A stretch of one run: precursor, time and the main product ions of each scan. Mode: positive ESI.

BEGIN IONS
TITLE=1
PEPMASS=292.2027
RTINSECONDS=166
107.0539 6
112.1221 9
138.0563 8
140.0688 4
147.0464 38
164.8438 6
170.9897 8
177.0521 7
187.0188 4
197.0674 5
199.9564 4
200.0831 5
201.0055 6
204.1012 56
205.1009 5
205.1492 6
215.0206 8
221.1308 14
230.0171 9
233.0734 4
243.9275 9
248.0604 7
249.0401 7
260.1004 16
267.0694 5
269.0669 7
275.1775 28
292.2047 100
END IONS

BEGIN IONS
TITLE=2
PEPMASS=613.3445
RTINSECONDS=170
107.0496 9
133.0638 7
138.9611 9
161.0650 8
231.0663 7
234.1190 8
255.0865 9
313.0801 8
323.0745 8
329.0460 8
336.1078 6
370.9905 8
376.3296 10
377.0266 7
402.3266 8
439.3352 7
469.3537 8
477.0315 7
491.9844 7
502.5267 7
509.1360 7
522.1914 7
532.9316 8
533.2859 8
536.1210 9
544.5924 7
548.1442 9
559.1143 7
578.1310 7
595.1434 15
599.3602 7
610.2941 12
611.1407 8
611.2069 7
611.8106 7
613.3430 100
END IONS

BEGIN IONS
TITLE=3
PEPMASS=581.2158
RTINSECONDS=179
85.0316 11
107.0484 35
129.0539 13
137.0586 8
147.0804 9
156.0644 11
191.0603 9
208.0580 9
219.0882 9
223.0760 10
269.1306 10
282.1466 13
287.0334 14
314.9143 10
315.0623 10
325.1266 10
329.1189 27
343.1560 9
378.1440 12
386.0007 9
396.9627 9
414.9705 10
423.1571 8
435.1130 8
435.1594 14
450.1475 8
462.0792 8
464.5467 8
469.1510 13
475.1687 10
548.7586 13
558.3104 9
578.2346 9
579.1413 10
579.1768 11
581.2148 100
END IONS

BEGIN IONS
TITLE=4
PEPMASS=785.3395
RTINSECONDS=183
131.0466 5
154.1258 5
168.0403 8
180.7928 6
238.0707 5
263.0999 8
283.1426 7
314.0294 6
322.8512 5
343.1664 100
344.1667 45
424.9314 5
427.0349 6
438.7469 5
443.9629 6
458.1259 5
466.2364 6
498.2047 11
499.2706 5
528.0938 6
530.9749 7
553.9171 6
595.0308 5
606.1801 5
615.4885 7
617.6223 5
623.2906 11
627.1791 5
634.9064 6
642.1377 5
657.9640 5
663.1571 6
674.5329 10
735.0613 5
783.3259 6
785.3423 51
END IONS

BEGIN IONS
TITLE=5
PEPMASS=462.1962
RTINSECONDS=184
103.0325 7
107.0481 9
120.0796 57
121.0832 28
128.0755 5
163.0553 5
165.0045 6
166.0849 100
167.0880 16
177.0529 6
189.0171 6
201.0928 5
203.9620 6
205.1221 5
209.1013 6
220.1331 6
253.1145 8
257.0363 5
261.1020 5
266.9965 6
293.7495 6
303.1325 4
312.1361 5
327.1110 5
337.0381 4
341.0622 7
344.0835 6
349.0633 6
350.3850 5
361.9963 8
374.9272 5
385.2366 6
409.8925 12
410.1219 6
411.0830 6
418.0109 5
END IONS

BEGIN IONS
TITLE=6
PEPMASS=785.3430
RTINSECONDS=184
135.1185 4
168.0471 5
211.1263 8
213.1403 3
217.0860 5
284.1539 6
285.1541 4
315.2253 5
327.1258 3
337.0121 5
343.1656 100
344.1689 29
376.9941 5
411.3784 4
428.1538 3
428.8073 3
440.0543 4
499.2080 7
514.6517 4
531.5439 3
557.8887 4
559.4979 5
566.7977 5
571.0658 3
575.1100 4
616.2978 4
650.6917 4
660.6943 3
662.3812 4
690.3472 3
708.1681 3
759.6848 3
772.2133 6
781.3684 3
783.3176 3
785.3414 72
END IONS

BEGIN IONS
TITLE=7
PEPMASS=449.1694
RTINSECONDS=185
108.0491 4
120.0657 7
133.0854 4
147.0644 6
151.0955 6
157.0714 4
161.1008 4
171.1042 4
171.8263 4
177.0495 5
187.0255 4
187.1322 4
200.0400 4
228.1304 4
269.0010 4
269.0996 4
284.0927 4
287.0958 4
296.0009 4
298.3382 4
299.1186 5
310.1155 4
343.0854 6
355.2730 5
362.7392 4
375.0629 6
385.0113 4
394.0746 4
410.1995 4
420.1730 4
424.2098 5
429.9556 4
446.0941 4
446.1812 4
447.2039 9
449.1707 100
END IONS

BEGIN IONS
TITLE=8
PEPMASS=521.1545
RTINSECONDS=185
118.0354 3
145.0282 25
146.0316 3
149.0613 4
152.0384 4
177.0174 6
177.0554 100
178.0596 16
179.0589 6
188.0744 4
227.0795 3
237.0737 3
239.0117 3
248.1219 3
260.9644 3
301.1610 2
316.8750 3
328.0890 3
328.2394 5
337.0947 3
345.1101 22
347.1119 3
359.2257 4
359.7410 5
361.4299 3
369.1027 2
434.8265 3
441.1241 2
441.1812 4
451.0840 3
492.2363 3
493.1235 3
494.7659 3
495.2192 2
505.1270 3
521.1509 24
END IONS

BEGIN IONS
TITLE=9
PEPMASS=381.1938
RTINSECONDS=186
124.0760 7
128.9718 7
135.1101 8
137.0713 7
147.0436 19
155.0637 7
167.0671 9
171.1184 11
174.0532 7
180.9772 7
184.0855 11
187.0447 9
198.0912 7
202.9995 6
209.0126 8
213.9773 6
216.0501 7
223.0521 6
243.1203 8
244.1133 7
257.0099 7
258.1281 14
259.1323 100
260.1348 30
263.0939 9
264.0780 8
267.0811 6
287.1533 7
314.9951 7
320.2434 6
321.1180 9
324.0327 9
336.0480 9
356.0489 7
379.1693 7
381.1935 65
END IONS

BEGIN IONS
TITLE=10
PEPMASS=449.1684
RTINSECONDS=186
84.0799 9
107.0485 11
116.0019 8
133.0361 8
139.0664 8
140.0723 8
145.0395 11
157.1336 9
173.1306 11
175.9159 13
177.0580 12
210.8836 8
211.0039 8
213.1409 9
227.0609 8
261.0656 8
261.8540 8
294.9828 8
295.1370 8
296.1068 9
321.0861 9
345.6524 8
367.3089 9
367.7219 13
375.0212 10
383.9126 10
391.8866 8
400.1126 9
407.0548 16
410.4008 9
428.1646 14
444.8546 10
446.2485 8
447.0547 8
447.2381 11
449.1716 100
END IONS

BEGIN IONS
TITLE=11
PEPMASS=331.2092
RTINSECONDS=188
120.0787 7
133.1063 3
135.0442 2
149.0588 19
155.1035 3
178.1696 2
178.9972 2
187.0441 3
193.0374 2
198.1209 3
213.9629 2
221.0336 2
225.0880 4
228.8869 3
249.0182 3
253.9688 4
255.0389 2
259.1377 2
265.0244 3
267.9026 2
272.2233 3
277.9575 2
284.0896 2
285.1398 3
293.2495 3
295.1385 2
297.0505 3
304.1017 2
315.0809 2
315.1602 3
320.1681 3
323.1456 3
327.1042 2
329.1392 4
329.1901 11
331.2081 100
END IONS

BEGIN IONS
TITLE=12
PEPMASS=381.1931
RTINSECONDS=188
120.0825 5
129.1096 5
135.0532 5
147.0814 7
177.0553 4
183.0923 4
184.0677 4
184.0932 6
186.0656 4
186.1066 5
187.0423 4
190.0528 4
197.1103 8
198.1030 4
200.1168 14
202.1225 4
204.9711 4
205.0058 4
235.1030 4
241.1270 6
253.1625 5
254.1349 4
258.1250 10
259.0871 6
259.1312 100
260.1358 7
261.1335 4
295.1374 4
299.0527 5
329.0319 4
331.0417 4
331.2103 5
338.2144 4
357.9281 4
360.9980 5
381.1912 29
END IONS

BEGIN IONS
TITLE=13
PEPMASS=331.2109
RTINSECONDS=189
84.0429 2
107.0846 2
122.0582 2
130.0621 2
132.0107 2
137.0963 2
146.1089 2
147.1172 2
149.0562 6
158.0193 2
159.9682 2
166.0846 6
173.1011 2
185.0820 2
189.1639 2
210.9250 2
219.1299 3
229.0782 3
231.0929 2
235.8846 2
239.2153 2
241.0938 3
273.9226 2
288.9239 2
294.1855 2
298.0524 2
304.0907 2
307.0986 2
307.7568 2
307.9596 2
312.1074 2
314.0649 2
317.1831 2
321.0039 3
329.1950 15
331.2104 100
END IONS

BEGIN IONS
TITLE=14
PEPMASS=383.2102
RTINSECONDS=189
129.0564 5
131.0522 7
145.0156 5
156.0723 6
159.0958 4
163.9329 10
170.0875 5
173.1100 5
184.0782 5
185.0941 7
186.1035 13
195.0908 6
197.1055 11
200.1043 7
200.1223 7
202.9780 9
215.1384 5
244.1059 7
258.1189 6
259.0399 5
259.0826 6
259.1333 100
260.1393 19
281.0789 4
282.1359 4
317.9055 5
323.0959 4
331.6968 5
336.9568 6
337.1302 6
338.0953 5
357.0214 6
359.2015 5
363.2116 4
381.1918 7
383.2107 37
END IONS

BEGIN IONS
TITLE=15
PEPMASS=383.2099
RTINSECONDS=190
86.0964 4
120.0332 4
122.0748 5
136.0092 4
137.0068 4
150.0635 4
180.0806 5
182.0857 5
183.0755 5
186.0980 11
199.1065 5
200.1169 9
201.1294 6
207.0678 4
212.1167 4
214.1340 6
215.0163 4
226.0685 4
240.9724 5
247.9228 4
258.1256 6
259.0788 5
259.1315 100
260.0745 4
260.1432 6
285.0373 4
288.1151 4
292.8486 4
305.0916 5
324.0967 4
329.1432 5
330.1044 4
337.0215 4
353.1248 5
381.1530 4
383.2085 46
END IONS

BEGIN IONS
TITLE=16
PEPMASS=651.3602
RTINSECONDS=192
116.0719 19
164.1092 18
199.1740 12
212.1316 14
228.1002 29
229.1541 20
230.1356 24
261.1625 14
264.1225 78
282.1329 15
283.1382 16
311.1794 16
337.0969 25
339.1711 28
341.1278 16
341.1479 13
341.1852 67
359.1950 68
360.2009 29
369.1823 55
377.2057 20
387.1862 32
388.1977 17
406.2086 16
452.2232 15
482.2698 52
489.3120 12
500.2589 26
536.2601 16
536.3072 16
567.3204 21
568.3191 19
597.3295 48
633.3544 33
634.3493 48
651.3541 100
END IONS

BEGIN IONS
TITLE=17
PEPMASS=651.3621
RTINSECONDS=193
127.0457 11
194.1170 20
198.0912 12
212.1285 34
228.1004 26
229.1535 29
237.0028 12
264.1242 74
282.1376 13
310.0612 10
311.1769 44
323.1752 12
337.1107 26
338.1076 10
339.1687 21
341.1844 34
342.2002 18
345.2481 12
359.1985 84
360.2002 17
365.0545 10
369.1880 35
370.1815 21
387.1828 21
405.1826 13
406.2002 12
452.2203 12
452.2533 22
465.9774 11
500.2754 15
597.3282 45
598.3336 22
633.3333 12
633.3705 16
634.3506 17
651.3552 100
END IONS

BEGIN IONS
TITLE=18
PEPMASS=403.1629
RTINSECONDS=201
112.0855 6
138.0618 4
141.0185 3
144.0784 4
160.0003 5
167.0865 4
169.0244 4
177.0551 4
183.1060 4
198.0681 5
235.0739 3
250.1667 5
261.0123 5
264.0501 4
281.1973 4
289.1606 4
293.0471 5
295.0895 4
305.0616 4
310.0719 4
313.7925 3
328.0608 4
333.0820 4
335.1035 6
338.7089 3
344.0025 3
355.1238 10
369.1005 4
379.1261 4
381.1061 5
384.3784 5
385.1232 5
391.6735 5
401.1219 4
401.2054 7
403.1631 100
END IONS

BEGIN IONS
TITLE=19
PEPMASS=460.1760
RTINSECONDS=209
99.9844 30
130.0688 27
134.0683 22
150.0612 42
152.9521 25
173.0931 31
177.0535 100
178.0531 36
188.0366 25
191.0598 24
200.9560 26
233.1269 28
249.0883 40
268.0463 26
275.0082 25
283.0859 24
288.0556 33
289.9558 32
291.0490 37
322.1064 27
328.9278 37
338.1042 44
356.9632 30
364.1298 29
375.9619 25
376.8636 30
394.9758 24
395.0471 25
397.2173 30
404.9959 25
410.1266 27
422.0304 28
440.2116 23
452.5298 32
457.1935 28
457.2484 42
END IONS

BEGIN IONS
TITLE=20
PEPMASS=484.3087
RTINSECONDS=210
94.0639 5
105.0333 5
133.0982 5
156.0755 5
168.1035 4
177.0432 5
180.1016 7
182.0844 4
189.0953 7
191.9334 5
194.1229 6
206.1363 4
213.9515 5
233.1346 5
234.1464 9
278.0967 5
280.0819 5
293.7632 7
303.0589 9
337.1015 4
339.2108 4
347.0774 4
350.2159 5
353.0653 4
368.2126 5
370.1189 6
376.0854 4
388.4655 6
396.4808 5
412.1399 5
414.1481 4
419.0109 5
441.8441 4
466.2773 5
473.1523 5
484.3087 100
END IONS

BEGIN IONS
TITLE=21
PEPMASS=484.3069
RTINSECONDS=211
99.9892 4
133.1009 3
145.0934 3
178.0593 4
180.1016 6
183.1219 7
188.0395 4
194.9866 4
202.0759 4
208.9504 4
220.1347 4
233.1402 4
276.9048 3
291.1446 3
300.1099 5
311.2574 5
316.8783 4
325.1727 3
334.1764 4
351.1641 4
371.2547 3
373.1422 4
384.0499 4
393.0166 3
406.4586 4
407.4717 4
416.9743 4
418.0567 4
418.7698 4
441.0032 4
442.8518 5
446.3102 5
449.2366 3
459.0148 3
460.0840 4
484.3031 100
END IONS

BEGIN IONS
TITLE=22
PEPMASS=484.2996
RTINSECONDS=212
89.0570 40
108.0563 65
140.0785 55
149.0558 40
161.1344 48
175.1483 39
193.0546 52
205.0230 35
244.1596 55
262.0461 40
264.1472 34
287.1615 39
291.1545 45
292.9821 53
293.2056 39
302.0830 37
322.1837 39
340.0665 39
343.8331 47
357.9925 37
371.8235 100
387.1978 53
408.2165 48
412.1716 42
416.0041 53
420.2984 52
421.1505 56
424.3880 53
425.9335 44
434.1986 39
441.0214 48
448.2975 40
451.2722 48
458.5226 44
468.2881 39
471.1388 39
END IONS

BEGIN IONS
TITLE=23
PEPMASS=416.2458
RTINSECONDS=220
87.0406 12
93.0677 20
103.9992 11
106.0514 9
113.0401 7
127.0552 13
137.0597 8
145.0280 9
159.1123 9
167.0701 8
180.0772 8
193.0900 11
195.0915 8
251.0714 7
255.0543 13
270.9885 8
277.0696 7
291.0847 7
291.1096 8
311.1616 7
328.1721 14
335.1953 7
339.0743 8
340.1213 10
341.9302 10
351.0925 8
355.3053 14
366.9471 7
369.1399 10
370.0609 7
375.8848 9
376.3446 8
381.1509 7
400.3293 10
413.1675 10
416.2477 100
END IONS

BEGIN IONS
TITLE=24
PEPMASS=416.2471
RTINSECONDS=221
85.0139 9
105.0432 9
109.0627 9
119.0799 9
128.0716 8
133.0712 8
145.0300 9
148.0839 10
153.0736 10
175.0267 9
177.0561 9
178.0546 11
183.0618 10
196.0797 8
206.0841 9
207.9004 12
212.9754 10
214.9576 12
230.9201 10
246.1698 10
248.8941 10
262.9476 9
265.1224 10
312.9113 8
323.2159 11
338.7265 8
339.1635 17
357.0663 11
373.0916 10
379.0731 9
388.6544 10
396.1387 10
399.9656 10
413.2652 8
413.7139 11
416.2471 100
END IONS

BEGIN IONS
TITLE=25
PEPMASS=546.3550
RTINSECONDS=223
156.0772 50
157.0810 11
163.1110 6
167.0135 7
191.0695 6
198.1436 6
239.1522 8
254.1314 7
280.9944 9
281.0916 11
292.0261 6
336.9713 7
337.1048 12
337.2517 11
347.0363 6
351.2108 10
355.0590 7
359.1734 8
389.0543 6
401.8973 7
425.0257 7
428.4804 7
438.1640 6
456.3775 8
467.1696 10
492.3117 18
493.3288 7
500.0514 7
510.3289 14
511.3346 16
521.7200 8
528.2670 7
528.3582 28
530.0594 6
544.7973 8
546.3589 100
END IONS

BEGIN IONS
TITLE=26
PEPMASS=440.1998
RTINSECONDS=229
126.9443 5
128.0308 6
136.0709 5
137.0652 8
145.0314 15
152.0042 5
168.0741 6
177.0552 100
178.0601 13
189.0709 7
201.0541 5
207.0038 7
247.0807 5
254.0488 9
282.2295 5
282.9660 6
284.9842 5
306.1652 6
320.9659 5
321.2080 7
323.8871 5
324.1019 8
330.0717 5
354.0006 7
365.9397 5
370.0201 8
377.4438 6
381.2193 6
395.0276 6
418.4694 6
420.2485 8
420.6559 7
432.9620 7
433.0823 9
438.0927 8
438.2435 12
END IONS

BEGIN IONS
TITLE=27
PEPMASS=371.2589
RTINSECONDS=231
81.0714 6
85.0652 9
99.0492 4
109.1015 4
131.0854 11
145.1039 6
147.1154 4
157.1047 6
159.1148 9
175.1502 9
183.1169 6
185.0969 4
185.1312 5
187.1494 5
195.1380 5
197.1278 5
199.1518 5
211.1491 7
223.1488 7
235.1522 5
237.1626 14
238.1767 6
243.1367 8
252.1934 10
253.1602 4
291.1992 5
307.2405 9
311.2013 9
317.2250 11
335.2400 24
336.2464 9
341.2499 5
353.2490 100
354.2541 26
369.2407 5
371.2550 88
END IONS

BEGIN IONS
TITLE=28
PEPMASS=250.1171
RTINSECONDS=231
79.0543 4
134.0430 16
155.1003 8
157.0441 5
157.9890 6
159.1168 7
165.0243 17
178.0993 13
182.0498 100
182.9505 7
183.0001 5
183.0537 22
184.0537 5
188.0971 12
192.9121 5
194.0523 7
211.1495 6
214.1183 6
216.1026 6
219.0224 6
223.0857 5
223.1160 19
223.9556 8
230.9087 7
241.0968 9
241.1243 7
250.1142 34
END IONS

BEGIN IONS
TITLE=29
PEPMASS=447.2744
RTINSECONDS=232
128.0738 54
136.1141 61
141.0711 61
149.0241 46
150.0086 52
177.0569 89
178.0652 57
178.1651 57
256.7686 61
277.1811 46
278.0551 48
279.2315 43
286.0398 48
290.1217 57
291.1892 48
297.2446 67
322.0482 43
340.0393 43
347.9783 100
353.1525 67
353.2462 50
355.9177 54
355.9424 48
360.0304 63
363.1337 57
371.0489 43
388.4048 89
389.0285 54
393.1190 89
395.1474 59
415.2750 43
426.0697 98
429.2714 43
431.1113 65
437.0961 65
445.2470 78
END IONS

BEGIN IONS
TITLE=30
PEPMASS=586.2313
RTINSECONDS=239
95.0607 7
107.0491 7
166.9225 6
180.0992 5
190.1179 6
212.1321 6
233.0735 6
270.1330 7
276.1111 7
283.1478 7
284.1555 7
285.1530 5
286.0378 6
322.0588 5
337.1177 5
341.2095 5
343.1646 100
355.2646 6
392.1870 5
398.0443 6
405.1980 7
409.1862 9
429.2231 7
445.0001 5
450.2127 7
453.4714 6
465.2289 9
467.2293 10
469.5533 7
504.1392 6
527.1945 7
543.1965 6
545.2088 7
546.2054 6
568.7917 9
584.2446 6
END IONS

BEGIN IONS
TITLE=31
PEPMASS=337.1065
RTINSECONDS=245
106.0084 3
120.0786 3
131.9810 2
145.0283 2
154.9303 2
158.9266 2
169.0185 2
169.0851 2
177.0550 22
181.1514 2
191.9863 2
201.0094 2
233.1219 2
239.0941 3
242.1145 2
243.1619 2
247.0599 1
249.0797 2
260.9862 2
262.0728 2
264.0500 2
269.0137 4
281.0186 1
282.1829 3
289.8970 2
294.2414 2
294.7182 2
297.1169 2
302.0767 4
304.1391 3
314.1136 2
337.1064 100
END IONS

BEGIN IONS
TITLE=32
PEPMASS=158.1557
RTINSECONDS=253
95.0800 5
102.0906 11
138.0278 6
146.8704 5
158.1533 100
END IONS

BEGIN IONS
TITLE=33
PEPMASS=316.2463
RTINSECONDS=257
83.0883 6
85.0300 17
121.0305 5
127.0567 6
140.0091 9
149.0600 100
150.0635 22
153.0130 5
171.0021 7
176.9512 7
197.0863 5
205.0544 5
216.9667 6
220.0759 9
223.0814 5
229.1797 8
237.0055 6
243.1810 6
248.1480 6
251.1725 5
255.1601 14
257.1765 15
264.9573 4
265.9094 5
273.9541 6
279.2534 13
286.1373 6
291.0518 5
291.9533 7
294.0541 7
297.1345 4
307.9611 6
314.2321 11
314.2747 5
END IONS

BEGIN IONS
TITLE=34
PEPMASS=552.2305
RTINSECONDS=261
107.0863 6
149.1339 7
177.0597 6
201.0253 5
202.0777 5
219.0754 5
261.0082 7
269.1005 7
294.2768 5
305.7516 5
395.2260 36
395.4033 5
396.2313 13
413.1518 5
413.2367 54
414.2396 20
415.2440 6
416.2689 5
424.2241 5
430.1400 5
431.2498 21
437.0933 8
449.2572 11
493.1190 8
493.1927 19
494.2039 11
495.1984 6
511.2063 41
512.2070 9
512.2363 11
528.2938 5
529.1451 5
529.2156 100
530.2108 33
531.0290 6
531.2249 12
END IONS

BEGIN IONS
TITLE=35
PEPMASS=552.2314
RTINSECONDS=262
105.0676 6
121.1033 4
159.1194 4
175.1485 4
186.0733 4
201.1662 14
214.9163 4
215.1816 5
245.0878 4
255.0874 4
263.0934 4
267.0899 4
269.1052 5
321.1374 5
349.0729 10
360.0815 5
387.0734 4
395.2302 23
396.2525 5
413.2350 60
414.2330 17
419.2315 4
431.2487 27
432.2414 5
434.2474 5
449.2597 9
493.1934 29
494.2010 4
502.8561 5
511.2027 39
512.2080 6
513.2165 4
529.2123 100
530.2203 49
531.2100 19
552.2364 12
END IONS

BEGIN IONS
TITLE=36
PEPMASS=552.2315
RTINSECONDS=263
89.1001 3
135.1184 4
138.0772 3
149.1341 3
150.1341 3
161.1341 4
177.0596 3
188.1066 3
241.0789 3
278.0843 3
319.1653 3
341.2191 3
369.0722 3
395.2258 22
396.2271 10
404.8815 3
413.1406 4
413.2401 32
414.2405 10
429.1213 3
429.2297 3
431.2494 20
432.2546 9
449.2591 6
454.2537 3
493.1894 15
494.1968 5
511.2065 26
512.1658 4
512.2041 6
513.2121 3
529.2144 100
530.2234 21
531.1692 3
531.2234 11
552.2368 6
END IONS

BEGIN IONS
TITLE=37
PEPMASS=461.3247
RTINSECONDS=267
81.0723 7
148.0453 8
163.0564 5
200.1550 6
226.8762 6
248.1660 5
266.1143 8
307.1580 6
313.1985 6
318.9609 6
327.0904 6
330.0660 7
339.2075 6
339.8286 6
365.0072 6
365.1565 8
367.0241 6
374.2074 7
377.2393 8
385.0303 6
391.0674 8
393.0527 6
398.2542 6
414.0901 10
418.4982 7
421.0526 6
428.5199 9
440.7780 8
441.0742 12
441.1906 6
451.0168 10
453.9638 6
454.9325 7
458.3725 6
459.3172 9
461.3223 100
END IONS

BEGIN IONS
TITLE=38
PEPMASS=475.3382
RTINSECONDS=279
86.0963 5
109.1039 4
121.1001 5
140.0687 5
141.0153 6
147.1163 18
149.0455 5
161.1364 5
168.0971 6
186.1385 4
200.9371 5
215.0236 6
257.0160 4
284.9428 7
327.1895 6
351.2820 4
353.9897 5
360.0754 9
376.9413 4
379.1209 6
381.0805 5
388.9073 5
392.1027 5
399.3154 5
404.0454 4
411.9199 5
430.0061 4
430.1592 5
432.2050 5
437.0004 4
442.9873 4
455.3400 7
457.0028 6
458.9229 5
459.6761 5
475.3397 100
END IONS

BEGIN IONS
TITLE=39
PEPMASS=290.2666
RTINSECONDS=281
87.0580 8
88.0759 16
122.0798 8
124.0353 5
143.0110 10
145.1028 8
170.9964 7
179.0118 5
182.8841 11
191.0607 7
191.0825 7
200.0906 8
201.9517 8
210.9501 8
227.0491 8
233.0667 8
238.1116 8
241.0769 6
242.2472 17
249.0526 6
257.1706 5
288.2506 5
290.2667 100
END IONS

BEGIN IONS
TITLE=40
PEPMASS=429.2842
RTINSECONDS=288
98.0726 6
112.9208 6
155.0024 5
157.1219 8
165.2019 6
200.0222 7
206.8784 8
240.8231 6
248.1701 10
258.0396 8
263.2012 10
285.1860 8
293.0836 6
297.7520 6
308.0070 7
308.0609 6
321.2704 10
353.2537 6
367.0910 8
369.1986 5
373.8360 7
381.0957 10
384.2191 6
386.0412 8
386.8875 5
387.2845 11
388.0624 9
391.2209 9
400.0609 13
400.8921 6
401.1666 6
405.0411 6
406.3112 6
409.9477 9
427.1713 9
429.2868 100
END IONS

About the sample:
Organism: Homo sapiens
Instrument: impact
Preparation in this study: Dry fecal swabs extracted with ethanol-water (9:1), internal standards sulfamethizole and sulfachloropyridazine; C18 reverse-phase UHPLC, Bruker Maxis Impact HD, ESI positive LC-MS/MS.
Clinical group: healthy
Extract: ethanol-water (9:1)
Material: feces
Method: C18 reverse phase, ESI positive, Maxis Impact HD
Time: day 18
Study: Malawi Legume Study
Tags: Stool, metabolomics
